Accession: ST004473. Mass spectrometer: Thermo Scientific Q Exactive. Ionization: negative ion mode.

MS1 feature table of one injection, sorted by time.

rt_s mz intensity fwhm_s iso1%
564 130.144 1.0e6 9 -
564 87.009 6.2e5 2 -
564 132.868 4.4e5 94 -
565 103.040 4.1e5 7 -
565 119.947 3.3e5 8 -
566 288.077 5.6e5 49 -
566 115.076 5.1e5 2 -
566 101.061 3.6e5 5 -
566 124.984 2.8e5 59 -
567 73.029 4.4e5 4 -
567 115.077 5.0e5 5 -
568 73.029 4.3e5 1 -
568 134.865 3.3e5 63 -
568 125.900 4.3e5 19 -
568 140.963 3.6e5 7 -
568 123.902 1.2e6 148 -
569 101.061 3.7e5 3 -
569 126.905 5.9e5 3 -
570 130.031 8.9e5 4 -
570 101.061 3.9e5 6 -
570 128.072 2.1e5 55 -
571 130.145 7.1e5 3 -
571 141.071 3.8e5 6 -
572 119.017 7.7e5 2 -
572 141.069 3.4e5 15 -
572 179.038 7.0e5 2 -
572 126.905 6.1e5 2 -
573 140.964 4.0e5 1 -
573 130.144 7.1e5 2 8
573 73.029 4.0e5 2 -
573 131.035 3.4e5 5 -
573 106.041 5.9e5 1 -
573 115.077 4.8e5 3 -
573 116.973 4.4e5 4 -
573 119.947 2.9e5 16 -
573 131.034 2.9e5 2 -
574 126.905 5.3e5 2 -
575 140.964 3.9e5 3 -
575 141.069 3.0e5 1 -
576 126.905 4.7e5 4 -
576 143.991 2.6e5 57 -
577 179.038 6.3e5 4 -
577 125.900 4.0e5 35 -
577 283.078 2.4e5 25 -
578 130.136 1.3e6 3 -
578 103.040 3.5e5 75 -
578 141.072 3.5e5 3 -
578 131.035 2.5e5 2 -
578 140.964 4.0e5 5 -
579 130.030 4.8e5 4 -
579 74.025 2.1e5 4 -
580 141.070 4.0e5 9 -
581 179.038 6.6e5 2 -
581 130.031 3.4e5 6 -
582 87.009 6.6e5 57 -
583 130.041 9.7e5 2 -
583 143.021 2.7e5 60 -
583 150.039 5.5e5 43 -
584 130.039 6.7e5 2 -
585 230.047 5.3e5 26 -
585 233.021 2.3e5 21 -
586 130.136 7.2e5 2 -
586 116.973 4.0e5 20 -
586 130.040 8.2e5 2 -
586 140.963 4.1e5 4 -
587 130.134 7.3e5 5 -
587 130.039 6.8e5 2 5
587 149.047 6.2e5 29 9
587 141.070 4.0e5 2 -
589 106.041 4.0e5 1 -
589 234.976 9.7e5 44 -
589 141.069 3.4e5 2 -
590 130.041 4.8e5 4 -
590 142.020 1.4e6 172 -
591 140.964 4.1e5 8 -
591 115.004 2.1e5 8 -
591 236.971 4.0e5 39 -
591 299.006 3.2e5 25 -
592 130.135 7.0e5 10 -
592 141.071 4.1e5 10 -
593 141.072 3.0e5 7 -
593 201.026 9.4e5 42 -
593 141.069 2.9e5 3 -
594 360.072 2.2e5 10 -
596 174.992 1.6e6 30 5
596 337.045 5.1e5 8 13
596 231.124 4.8e5 7 -
596 144.030 2.6e5 22 -
596 298.161 2.1e5 6 -
597 322.069 5.7e5 5 12
597 319.095 2.6e5 8 -
597 132.982 6.4e5 8 -
598 201.113 7.7e5 7 -
598 239.087 5.7e5 7 -
598 213.041 5.4e5 8 -
598 130.040 4.8e5 5 -
598 90.971 4.0e5 7 -
598 299.092 2.0e5 6 -
598 142.996 4.8e5 62 -
598 243.124 2.9e5 8 -
599 238.095 1.1e6 7 -
599 187.072 5.3e5 5 -
599 259.074 4.4e5 7 13
599 221.046 3.5e5 6 -
599 199.098 3.0e5 8 -
599 306.041 2.9e5 5 -
599 241.072 2.5e5 6 -
599 271.119 2.3e5 7 -
599 217.108 1.2e6 6 11
599 259.082 7.0e5 7 10
599 227.056 5.3e5 6 -
599 130.136 4.5e5 10 -
599 257.067 4.4e5 6 13
599 173.057 4.1e5 5 -
599 257.103 3.7e5 15 14
599 247.119 3.1e5 5 -
599 197.082 2.9e5 6 -
599 233.103 2.8e5 7 -
599 231.099 2.6e5 6 -
599 261.098 2.5e5 6 -
599 289.093 2.5e5 6 -
599 207.030 2.3e5 6 -
599 255.088 2.3e5 6 -
599 185.046 2.0e5 7 -
599 171.066 1.6e6 6 8
599 187.025 1.6e6 6 -
599 196.062 1.4e6 8 10
599 231.088 1.3e6 6 12
599 127.077 1.2e6 6 8
599 215.093 9.7e5 6 -
599 189.077 8.6e5 8 10
599 229.072 6.4e5 6 12
599 243.051 6.3e5 6 11
599 229.108 5.4e5 5 -
599 259.119 4.9e5 6 -
599 153.019 4.9e5 5 -
599 245.103 4.8e5 7 12
599 243.087 4.6e5 7 14
599 199.969 4.3e5 9 -
599 245.067 4.1e5 7 -
599 303.109 3.6e5 6 -
599 197.009 3.4e5 5 -
599 271.083 3.1e5 6 -
599 116.035 2.9e5 7 -
599 125.024 2.7e5 6 -
599 219.088 2.3e5 5 -
599 125.061 2.1e5 6 -
599 275.114 2.1e5 7 -
600 203.056 1.1e6 6 9
600 265.083 1.1e6 6 13
600 215.056 1.0e6 7 9
600 216.099 9.8e5 5 11
600 304.061 8.8e5 7 -
600 159.030 8.1e5 6 8
600 213.077 6.6e5 6 13
600 157.014 5.2e5 6 -
600 199.061 4.4e5 7 -
600 275.078 3.7e5 6 -
600 287.114 3.4e5 6 -
600 203.093 3.3e5 5 -
600 290.071 3.2e5 5 20
600 105.019 3.2e5 8 -
600 221.067 3.0e5 6 -
600 219.051 2.6e5 7 -
600 200.020 2.5e5 6 -
600 169.087 2.4e5 11 -
600 196.025 2.3e5 7 -
600 163.061 2.0e5 5 -
600 217.072 1.3e6 8 -
600 99.045 5.2e5 6 -
600 181.014 2.9e5 6 -
600 100.986 2.9e5 16 -
600 201.077 1.0e6 12 -
600 247.082 2.5e5 7 -
600 143.035 3.2e5 7 -
601 127.040 5.6e5 8 -
601 185.082 3.8e5 7 -
601 224.024 1.5e6 6 6
601 217.035 8.6e5 8 -
601 320.056 3.9e5 8 -
601 72.993 3.5e5 28 -
601 241.012 2.8e5 6 -
601 279.095 2.2e5 5 -
602 165.040 1.4e6 12 6
602 273.098 1.3e6 6 14
602 157.051 9.2e5 12 11
602 152.986 8.0e5 6 -
602 362.103 6.3e5 6 15
602 106.041 4.3e5 2 -
602 228.088 4.2e5 6 12
602 254.982 3.8e5 6 -
602 231.051 4.6e5 9 -
602 178.072 4.1e5 10 -
602 130.134 3.5e5 11 -
602 147.021 3.1e5 2 -
603 102.056 2.5e5 19 -
603 115.077 8.5e5 40 7
603 297.146 4.4e5 9 17
604 205.072 3.9e5 13 10
604 220.029 3.6e5 6 16
604 233.067 2.6e5 14 -
605 96.046 1.5e6 7 7
605 360.087 2.1e5 8 -
605 94.030 2.7e5 12 -
605 182.010 2.3e5 14 -
605 103.031 2.3e5 3 -
606 113.061 5.3e5 7 -
607 125.900 2.5e5 1 -
607 148.024 8.0e5 8 -
607 166.996 3.6e5 8 -
608 179.992 3.4e5 6 -
608 229.992 5.5e5 7 -
608 175.025 2.8e5 10 -
609 175.061 9.4e5 23 8
609 348.087 1.6e6 10 13
609 117.010 6.0e5 6 -
610 71.014 4.9e5 20 9
610 106.041 3.5e5 2 -
610 253.087 7.9e5 8 -
610 301.130 2.7e5 25 -
610 180.143 5.3e5 3 -
610 125.900 3.2e5 8 -
611 124.051 3.8e5 2 -
611 179.989 6.0e5 3 -
611 123.963 5.3e5 2 -
612 180.158 2.1e5 9 -
612 181.064 2.1e5 15 -
613 180.144 6.4e5 3 9
613 206.010 5.1e5 7 -
613 125.007 3.5e5 6 -
613 179.975 2.3e5 9 -
613 111.020 2.3e5 107 -
613 93.035 2.4e5 21 -
614 79.957 4.3e5 6 -
614 271.004 1.0e6 5 -
614 249.022 6.7e5 5 -
614 130.040 2.9e5 4 -
614 208.985 1.7e6 8 -
614 262.070 1.5e6 20 -
614 327.064 5.5e5 7 13
614 163.040 5.1e5 15 -
614 87.045 6.6e5 11 6
614 126.012 2.9e5 6 -
614 302.045 2.7e5 17 -
614 276.055 2.1e5 17 -
614 356.029 2.1e5 15 -
614 361.141 2.0e5 11 -
615 187.061 8.8e5 20 11
615 124.053 3.7e5 3 -
615 119.050 3.3e5 15 -
615 181.966 2.4e5 8 -
616 180.142 5.8e5 2 9
616 116.111 4.5e5 2 -
616 130.134 2.6e5 2 -
617 125.900 3.7e5 2 -
617 179.991 4.7e5 4 -
617 117.010 3.4e5 3 -
617 130.041 2.2e5 4 -
617 202.049 7.2e5 25 -
617 383.123 3.5e5 15 -
618 265.044 3.7e5 10 14
618 125.900 3.4e5 1 -
618 114.936 3.1e5 29 -
618 235.954 2.5e5 30 -
618 106.041 5.5e5 1 -
619 238.025 2.7e5 23 -
619 116.119 2.1e5 3 -
620 116.007 4.3e5 8 -
620 116.031 7.4e5 5 -
620 117.010 6.2e5 7 -
620 125.900 4.0e5 6 -
620 116.024 2.4e5 2 -
622 118.014 1.3e6 9 -
624 116.024 3.5e5 2 -
625 119.017 1.1e6 26 -
625 201.077 3.9e5 8 9
625 129.019 5.0e5 47 -
625 85.029 3.7e5 33 -
625 130.135 2.7e5 3 -
626 116.112 1.2e6 3 -
627 116.032 1.3e6 5 -
627 119.017 1.1e6 4 -
627 259.130 4.5e5 19 -
627 219.175 2.2e5 36 -
627 357.109 5.9e5 15 -
628 106.041 4.0e5 2 -
629 130.134 2.1e5 5 -
629 130.041 2.2e5 7 -
630 116.032 1.6e6 1 -
630 116.120 5.1e5 4 -
630 119.017 1.1e6 3 -
630 99.045 1.0e6 11 7
630 76.970 2.5e5 40 -
631 87.009 5.2e5 8 -
631 114.936 3.0e5 4 -
631 116.119 5.5e5 2 -
631 116.111 1.7e6 3 -
632 101.061 6.9e5 59 7
632 116.112 1.7e6 2 -
632 116.033 1.6e6 2 -
632 179.038 8.7e5 44 -
632 126.905 5.9e5 32 -
632 114.936 2.8e5 2 -
634 116.024 6.5e5 3 -
634 116.111 1.6e6 3 -
634 145.014 6.9e5 2 -
634 111.009 4.7e5 10 -
635 198.075 1.7e6 26 -
635 189.040 5.0e5 10 -
635 116.120 6.6e5 6 -
635 126.905 6.2e5 10 -
636 119.017 1.2e6 7 -
636 172.958 2.6e5 54 -
636 95.980 2.4e5 66 -
636 225.015 2.0e5 19 -
636 125.900 4.4e5 39 -
636 292.034 3.5e5 25 -
637 212.060 4.1e5 23 -
637 118.078 2.2e5 23 17
637 200.054 2.7e5 16 -
637 145.014 6.1e5 9 -
638 181.009 4.7e5 34 -
639 156.064 5.3e5 24 -
639 119.947 2.1e5 35 -
640 117.069 5.9e5 23 8
640 118.076 6.2e5 25 8
640 114.936 3.0e5 3 -
643 179.038 8.1e5 3 -
643 116.120 6.1e5 12 -
643 201.077 3.5e5 8 -
644 119.017 1.1e6 6 -
645 116.023 5.4e5 4 -
645 87.009 5.1e5 19 -
646 116.112 1.6e6 7 4
646 126.905 6.3e5 22 -
646 119.017 1.1e6 2 5
646 113.025 3.0e5 61 -
647 87.045 1.2e6 14 -
648 116.113 1.2e6 1 -
648 179.038 8.1e5 12 -
648 134.895 5.7e5 29 -
649 136.892 2.0e5 39 -
649 119.017 1.0e6 6 -
649 187.061 3.5e5 10 -
650 173.009 8.3e5 10 -
650 252.074 3.0e5 8 -
651 116.033 7.7e5 1 -
651 273.053 2.8e5 8 -
653 115.077 5.6e5 21 -
653 202.072 3.1e5 8 -
654 103.040 2.6e5 7 -
655 145.051 9.0e5 14 -
655 185.155 3.0e5 4 -
655 119.026 2.2e5 3 -
655 189.077 2.8e5 15 -
655 117.038 2.6e5 4 -
656 184.996 3.5e5 5 -
657 116.111 7.4e5 2 -
657 117.038 3.1e5 2 -
657 91.031 2.9e5 6 -
657 175.047 2.3e5 11 -
657 116.031 6.6e5 3 -
658 179.038 7.5e5 3 -
658 106.041 2.4e5 3 -
658 116.113 5.7e5 6 -
659 119.026 3.8e5 10 -
659 90.019 6.2e5 8 -
659 173.045 5.5e5 11 -
660 106.041 2.7e5 1 -
661 116.972 2.7e5 4 -
662 302.155 1.4e6 29 -
662 116.972 2.7e5 1 -
662 75.009 8.7e5 4 -
663 223.056 2.2e5 7 -
663 245.224 2.5e5 4 -
663 75.009 8.0e5 1 -
663 184.994 6.5e5 4 -
663 244.972 2.9e5 4 -
664 117.038 5.6e5 6 -
664 101.061 5.1e5 4 -
664 145.030 3.0e5 13 -
664 248.197 2.5e5 10 -
664 106.041 4.1e5 1 -
664 125.900 3.8e5 7 -
665 101.061 4.4e5 1 -
665 102.056 2.0e5 30 -
666 75.009 8.3e5 2 -
666 119.017 7.9e5 2 -
666 117.038 6.9e5 3 -
666 248.200 2.0e5 5 -
666 91.031 5.5e5 8 -
666 244.976 4.7e5 6 -
666 184.978 3.0e5 9 -
667 116.973 2.8e5 7 -
667 247.944 2.3e5 6 -
667 220.946 2.2e5 7 -
667 92.006 2.0e5 6 -
667 101.061 4.3e5 3 -
667 185.158 9.8e5 2 -
667 245.221 4.8e5 9 -
